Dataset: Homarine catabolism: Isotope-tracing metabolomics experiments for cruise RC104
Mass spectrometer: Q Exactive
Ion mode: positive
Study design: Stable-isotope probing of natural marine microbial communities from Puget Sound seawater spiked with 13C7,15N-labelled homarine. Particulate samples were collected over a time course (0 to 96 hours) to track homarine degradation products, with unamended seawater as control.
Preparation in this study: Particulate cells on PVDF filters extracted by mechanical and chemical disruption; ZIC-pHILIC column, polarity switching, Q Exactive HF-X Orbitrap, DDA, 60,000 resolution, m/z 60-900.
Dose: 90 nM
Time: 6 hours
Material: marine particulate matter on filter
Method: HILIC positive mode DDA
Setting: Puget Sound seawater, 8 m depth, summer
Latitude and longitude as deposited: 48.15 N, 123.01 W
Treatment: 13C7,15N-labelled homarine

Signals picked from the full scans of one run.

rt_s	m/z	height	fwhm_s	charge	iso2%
145	469.3385	1.6e4	28	-	-
145	138.0662	1.5e4	60	-	-
145	228.1232	1.4e4	14	-	-
145	318.1545	1.3e4	25	-	-
145	210.1125	1.3e4	20	-	-
145	126.0915	1.3e4	52	-	-
145	120.0810	1.2e4	12	-	-
145	114.0553	1.1e4	21	-	-
146	60.0645	3.0e4	30	-	-
146	142.0863	2.4e4	10	-	-
146	128.0708	2.3e4	14	-	-
148	165.0678	1.9e4	32	-	-
148	330.2639	8.3e3	16	-	-
149	137.9839	1.8e4	43	-	-
149	380.1914	1.7e4	46	-	-
149	131.1180	1.2e4	103	-	-
149	111.0394	1.2e4	78	-	-
149	213.0943	8.9e3	13	-	-
149	157.0972	7.6e3	140	-	-
149	152.1281	7.1e3	12	-	-
150	62.9825	5.2e4	188	-	-
150	186.9440	1.2e4	62	-	-
150	182.0237	1.0e4	32	-	-
152	408.2227	3.3e4	15	-	-
152	86.0844	2.1e4	46	-	-
152	215.0868	8.6e3	194	-	-
152	95.0444	7.7e3	9	-	-
153	122.0065	1.4e4	37	-	-
153	225.1597	1.2e4	32	-	-
153	166.0462	1.2e4	26	-	-
153	140.0213	8.4e3	32	-	-
155	124.0413	1.9e4	32	-	-
155	106.9719	1.2e4	68	-	-
155	203.9557	9.7e3	38	-	-
155	202.2165	8.0e3	180	-	-
156	144.9275	5.7e4	183	-	-
156	125.0380	1.8e4	46	-	-
156	298.0968	1.5e4	23	-	-
156	228.1442	1.4e4	42	-	-
156	113.0712	1.2e4	91	-	-
156	202.9216	1.0e4	34	-	-
156	270.1547	9.8e3	9	-	-
156	234.9177	9.6e3	73	-	-
156	188.0270	8.1e3	42	-	-
156	226.2106	8.1e3	37	-	-
156	478.2800	7.3e3	15	-	-
156	248.9407	6.8e3	22	-	-
158	189.2074	9.5e3	44	-	-
158	87.0446	9.1e3	63	-	-
158	188.9577	7.5e3	16	-	-
159	168.9460	1.5e4	38	-	-
159	212.0327	1.1e4	71	-	-
159	158.9861	1.0e4	28	-	-
159	140.0899	6.6e3	23	-	-
160	210.1336	1.9e4	54	-	-
160	94.5460	9.0e3	23	-	-
160	162.9291	8.8e3	51	-	-
162	165.0702	7.9e3	62	-	-
162	184.9200	6.6e3	37	-	-
164	175.0965	2.8e4	53	-	-
165	165.0400	2.4e4	26	-	-
166	89.0715	2.6e4	34	-	-
168	79.0219	1.3e4	25	-	-
168	146.0600	8.7e3	22	-	-
169	124.0970	1.4e4	29	-	-
169	160.9014	8.7e3	180	-	-
169	341.0365	7.1e3	43	-	-
171	167.0815	9.1e3	38	-	-
171	170.1288	7.2e3	27	-	-
174	157.1700	1.4e4	89	-	-
175	96.0642	7.4e3	165	-	-
177	141.0658	2.2e4	40	-	-
177	153.0659	1.3e4	46	-	-
177	213.0944	7.2e3	31	-	-
178	167.0928	1.1e4	31	-	-
178	213.1467	8.4e3	71	-	-
181	132.0557	7.5e3	183	-	-
183	313.1432	8.3e3	44	-	-
183	234.1336	7.3e3	71	-	-
184	60.0582	7.1e3	40	-	-
186	148.0967	2.0e4	18	-	-
186	126.0547	1.2e4	9	-	-
186	168.0768	9.4e3	30	-	-
186	158.0965	7.7e3	198	-	-
187	170.9698	1.4e4	30	-	-
188	69.0454	4.0e4	38	-	-
188	162.1124	2.6e4	24	-	-
188	129.0660	6.7e3	31	-	-
190	126.0550	7.7e3	15	-	-
193	147.9593	1.7e4	187	-	-
193	264.1077	1.5e4	63	-	-
193	268.1753	1.3e4	44	-	-
193	208.0830	1.2e4	34	-	-
194	148.0967	2.1e4	10	-	-
197	292.1389	2.5e4	60	-	-
197	237.1233	1.1e4	65	-	-
199	240.2321	6.9e3	80	-	-
200	140.0818	6.8e3	40	-	-
202	138.0550	1.3e4	128	-	-
202	172.1525	9.3e3	82	-	-
202	610.1836	6.7e3	41	-	-
203	278.2024	6.6e3	38	-	-
205	146.0811	1.1e4	40	-	-
205	242.1579	6.9e3	80	-	-
206	153.1022	7.9e3	49	-	-
208	148.0967	2.5e4	12	-	-
208	192.1230	8.8e3	93	-	-
208	213.0945	7.5e3	41	-	-
209	82.0657	2.6e4	31	-	-
209	134.0812	1.4e4	22	-	-
211	142.0975	2.9e4	28	-	-
214	328.1600	7.9e3	28	-	-
214	485.3332	6.8e3	38	-	-
217	87.0559	8.5e3	207	-	-
218	148.0967	2.8e4	6	-	-
218	179.9702	1.2e4	16	-	-
218	124.0413	1.0e4	31	-	-
218	412.2175	6.9e3	80	-	-
220	111.0556	3.1e4	145	-	-
220	151.1158	3.0e4	44	-	-
220	334.3102	7.4e3	103	-	-
220	166.1074	7.1e3	66	-	-
220	162.9290	7.0e3	18	-	-
220	150.0267	6.8e3	188	-	-
223	342.1756	1.1e4	38	-	-
224	203.1391	2.5e4	40	-	-
224	253.1124	1.1e4	31	-	-
225	219.1227	9.0e3	25	-	-
227	155.0339	2.2e4	23	-	-
227	75.0560	1.5e4	53	-	-
227	162.9070	7.7e3	187	-	-
228	252.1090	6.5e4	38	-	-
228	112.0509	2.0e4	43	-	-
228	246.0365	1.6e4	37	-	-
228	166.9750	6.7e3	29	-	-
230	170.0924	3.2e4	31	-	-
234	182.9699	1.0e4	16	-	-
234	396.3946	9.4e3	209	-	-
236	145.0972	2.0e4	40	-	-
236	98.0605	8.4e3	62	-	-
237	279.0450	1.0e4	35	-	-
239	188.1281	4.9e4	35	-	-
239	127.0503	1.0e4	30	-	-
239	253.1281	1.0e4	43	-	-
240	233.1860	4.4e4	30	-	-
240	270.1546	1.4e4	25	-	-
242	142.1227	2.9e4	43	-	-
242	233.1496	9.8e3	62	-	-
242	229.1183	9.3e3	44	-	-
242	171.1208	9.1e3	22	-	-
242	211.1693	7.1e3	77	-	-
243	124.1122	1.2e4	37	-	-
243	284.2946	7.9e3	68	-	-
245	125.0962	9.4e3	34	-	-
245	229.1991	8.0e3	192	-	-
245	179.0352	7.2e3	87	-	-
245	189.1315	6.7e3	10	-	-
246	170.1175	6.1e4	35	-	-
246	229.1547	1.1e4	32	-	-
246	274.1760	8.6e3	50	-	-
248	223.1176	2.0e4	30	-	-
248	213.0942	7.6e3	24	-	-
250	122.0369	8.3e3	18	-	-
252	118.1229	2.0e4	40	-	-
252	209.1020	1.6e4	49	-	-
252	240.1443	9.6e3	12	-	-
252	137.0458	6.9e3	16	-	-
252	229.1910	6.9e3	158	-	-
255	205.1070	1.5e4	30	-	-
256	168.0689	7.3e3	27	-	-
258	215.0891	1.3e4	109	-	-
262	111.0668	7.7e3	121	-	-
262	247.1652	7.4e3	160	-	-
264	313.1432	9.8e3	111	-	-
264	230.1386	8.6e3	68	-	-
265	372.2492	1.7e4	40	-	-
265	217.0888	1.1e4	204	-	-
265	156.9542	9.0e3	13	-	-
267	216.0664	7.3e3	141	-	-
267	270.1335	7.1e3	40	-	-
268	148.0965	8.0e3	6	-	-
270	400.8872	1.1e4	193	-	-
270	122.0715	8.1e3	31	-	-
270	193.0948	7.0e3	123	-	-
271	268.1542	6.8e3	147	-	-
273	99.0557	2.8e4	34	-	-
273	148.0964	7.4e3	7	-	-
274	158.0812	1.6e4	54	-	-
274	143.1543	8.8e3	124	-	-
274	213.0945	7.1e3	18	-	-
274	140.0818	6.7e3	50	-	-
276	246.0542	2.5e4	33	-	-
276	144.0655	8.2e3	123	-	-
276	371.3630	6.6e3	52	-	-
277	209.1027	5.6e4	42	1	-
277	144.1383	3.5e4	28	-	-
279	291.1119	9.3e3	31	-	-
279	141.0883	8.3e3	28	-	-
279	200.9805	7.7e3	13	-	-
280	254.1610	4.4e4	32	-	-
280	189.1234	2.2e4	72	-	-
280	196.0804	6.8e3	64	-	-
283	192.0767	2.3e4	28	-	-
283	112.0621	1.9e4	28	-	-
285	176.0917	4.5e4	43	-	-
285	148.0967	8.8e3	21	-	-
285	228.2070	6.8e3	74	-	-
285	162.1488	6.6e3	16	-	-
286	163.0754	7.7e3	87	-	-
286	267.1718	7.4e3	29	-	-
288	127.0326	3.2e4	37	-	-
288	216.0603	1.1e4	37	-	-
288	174.1853	7.9e3	57	-	-
288	102.0666	7.2e3	71	-	-
292	226.1284	3.2e4	37	-	-
292	270.1044	1.2e4	31	-	-
294	134.1177	7.9e3	34	-	-
294	184.9856	6.9e3	22	-	-
294	316.1881	6.9e3	175	-	-
295	232.1543	1.7e4	34	-	-
295	321.1655	7.2e3	42	-	-
296	276.1077	1.2e4	37	-	-
296	114.5586	7.1e3	21	-	-
298	78.9563	2.2e4	185	-	-
298	143.0815	1.2e4	75	-	-
298	149.0921	7.5e3	31	-	-
301	269.1010	2.7e4	38	-	-
301	219.1339	1.3e4	67	-	-
301	121.0888	7.1e3	22	-	-
302	176.0352	8.1e3	19	-	-
302	258.2791	7.5e3	155	-	-
302	163.9332	6.9e3	39	-	-
304	120.1021	1.6e4	23	-	-
306	166.0462	8.1e3	122	-	-
308	141.0658	8.9e3	43	-	-
308	176.1070	7.2e3	124	-	-
308	371.3630	6.6e3	34	-	-
309	140.0626	2.0e4	26	-	-
309	140.0562	8.1e3	29	-	-
311	146.0637	1.8e4	25	-	-
311	141.0595	8.5e3	17	-	-
311	158.0383	6.8e3	16	-	-
312	139.0655	2.2e4	23	-	-
312	170.0812	7.3e3	79	-	-
312	118.1229	6.8e3	27	-	-
314	119.0355	1.1e4	28	-	-
315	196.0804	8.1e3	23	-	-
315	294.2062	7.5e3	165	-	-
317	256.0589	1.0e4	31	-	-
318	198.0795	1.8e4	23	-	-
318	189.2074	7.2e3	91	-	-
320	148.0967	7.6e3	15	-	-
320	213.0944	6.9e3	15	-	-
321	341.0364	8.0e3	19	-	-
323	231.0839	2.5e4	32	-	-
323	236.0733	9.4e3	211	-	-
326	129.0660	9.4e3	52	-	-
327	213.0941	7.0e3	12	-	-
329	114.5586	7.5e3	23	-	-
330	232.9368	9.7e3	63	-	-
331	143.0716	1.1e4	7	-	-
333	219.1703	1.0e4	42	-	-
333	95.0443	7.9e3	64	-	-
333	199.1693	7.5e3	191	-	-
333	227.1541	6.6e3	160	-	-
334	116.1073	1.8e4	36	-	-
336	131.0429	3.2e4	56	-	-
336	208.9184	1.9e4	53	-	-
336	60.0581	9.1e3	39	-	-
336	99.0445	7.1e3	47	-	-
336	512.0857	6.8e3	20	-	-
336	188.9577	6.7e3	122	-	-
337	123.9409	3.5e4	73	-	-
337	216.0203	2.1e4	50	-	-
337	324.0736	2.0e4	44	-	-
337	262.1720	1.4e4	36	-	-
337	258.1699	1.3e4	46	-	-
337	148.0392	1.0e4	26	-	-
337	450.2485	9.3e3	56	-	-
337	217.1587	9.2e3	56	-	-
337	450.1839	8.5e3	26	-	-
337	262.1648	8.5e3	40	-	-
337	306.1811	7.9e3	150	-	-
337	222.1487	7.7e3	14	-	-
339	300.9977	3.0e4	37	-	-
339	302.3052	8.7e3	77	-	-
339	392.2874	8.1e3	33	-	-
339	171.1379	6.9e3	93	-	-
340	154.1187	3.5e4	36	-	-
340	378.8734	8.3e3	24	-	-
340	111.0808	7.4e3	32	-	-
340	330.2637	7.2e3	86	-	-
340	231.9942	7.2e3	13	-	-
340	211.1693	6.9e3	22	-	-
342	520.3551	4.4e4	60	-	-
342	277.9219	3.2e4	45	-	-
342	362.8993	1.5e4	39	-	-
342	156.1020	1.3e4	49	-	-
342	213.0939	8.0e3	23	-	-
342	680.4798	7.8e3	203	-	-
342	278.2025	7.5e3	114	-	-
344	193.1336	1.5e4	86	-	-
344	117.0661	1.4e4	33	-	-
344	102.1281	1.2e4	20	-	-
344	240.2321	7.2e3	91	-	-
344	202.1074	7.0e3	32	-	-
347	148.9934	4.7e4	67	-	-
347	312.2296	1.8e4	36	-	-
347	385.9753	1.3e4	32	-	-
347	399.3943	1.1e4	14	-	-
347	138.4747	1.1e4	9	-	-
347	168.0255	1.0e4	27	-	-
347	242.1579	8.8e3	83	-	-
347	188.1282	7.2e3	14	-	-
347	181.1699	7.0e3	53	-	-
349	73.0767	1.4e4	224	-	-
349	199.1805	1.3e4	48	-	-
349	94.0530	1.1e4	235	-	-
349	258.2791	9.7e3	22	-	-
349	183.1605	8.8e3	77	-	-
349	354.3366	7.9e3	11	-	-
349	228.1231	7.4e3	18	-	-
349	385.3615	7.0e3	49	-	-
350	380.1913	1.6e4	29	-	-
350	191.1108	1.5e4	28	-	-
350	142.0800	1.2e4	17	-	-
350	259.1690	1.0e4	23	-	-
350	179.0638	8.0e3	18	-	-
351	475.2972	1.0e4	28	-	-
351	144.1021	9.0e3	17	-	-
351	296.0455	8.2e3	56	-	-
351	167.1067	8.0e3	145	-	-
353	259.1652	2.9e4	40	-	-
353	408.2226	2.6e4	41	-	-
353	229.1910	1.3e4	17	-	-
353	188.0244	9.6e3	31	-	-
353	478.2798	8.3e3	43	-	-
353	610.1837	7.2e3	21	-	-
353	203.1068	6.9e3	17	-	-
354	235.0803	1.5e4	20	-	-
355	60.0581	1.9e4	28	-	-
355	225.0294	1.4e4	42	-	-
355	420.3316	1.3e4	10	-	-
355	147.9591	1.2e4	12	-	-
355	156.1133	9.0e3	11	-	-
355	128.0708	8.9e3	9	-	-
355	118.1229	8.3e3	20	-	-
355	83.0749	7.2e3	58	-	-
355	73.0404	6.9e3	7	-	-
357	112.0872	1.4e4	213	-	-
357	156.0490	1.4e4	17	-	-
357	304.2481	1.2e4	23	-	-
357	275.1753	1.0e4	58	-	-
357	316.9717	1.0e4	27	-	-
357	300.1553	9.4e3	32	-	-
357	240.1706	8.5e3	112	-	-
358	176.0352	2.4e4	19	-	-
358	315.3005	1.9e4	209	-	-
359	137.6369	4.8e4	22	-	-
359	84.0580	4.3e4	220	-	-
359	189.1047	3.0e4	26	-	-
359	288.2896	1.5e4	14	-	-
359	149.0132	1.3e4	13	-	-
359	190.0499	1.2e4	38	-	-
359	218.1387	9.7e3	18	-	-
359	186.1853	9.0e3	166	-	-
361	192.9445	4.4e4	66	-	-
361	404.0320	2.2e4	34	-	-
361	324.2168	2.0e4	12	-	-
361	243.2067	1.9e4	78	-	-
361	175.0254	1.7e4	29	-	-
361	247.1652	7.2e3	26	-	-
362	101.0714	2.0e4	6	-	-
362	355.3681	1.6e4	35	-	-
362	228.0688	1.6e4	30	-	-
362	278.2114	1.2e4	13	-	-
362	399.3581	1.0e4	30	-	-
362	95.0556	1.0e4	13	-	-
363	492.3237	3.1e4	192	1	-
363	196.0039	2.8e4	25	-	-
363	428.2755	2.0e4	37	-	-
363	230.0594	1.8e4	24	-	-
363	165.0678	1.8e4	26	-	-
363	148.1331	1.7e4	19	-	-
363	262.1436	1.5e4	22	-	-
363	358.2335	1.5e4	64	-	-
363	109.1015	1.2e4	8	-	-
364	146.5325	5.3e4	12	-	-
364	340.2674	5.1e4	161	-	-
364	138.4749	4.9e4	12	-	-
364	189.0984	4.6e4	25	-	-
364	146.1070	3.5e4	13	-	-
364	138.0839	3.0e4	9	-	-
364	313.1756	1.9e4	50	-	-
364	244.2635	1.7e4	58	-	-
364	209.0520	1.7e4	34	-	-
364	137.1075	1.2e4	14	-	-
366	66.0346	2.6e4	57	-	-
366	91.0422	2.1e4	16	-	-
366	336.3259	2.0e4	14	-	-
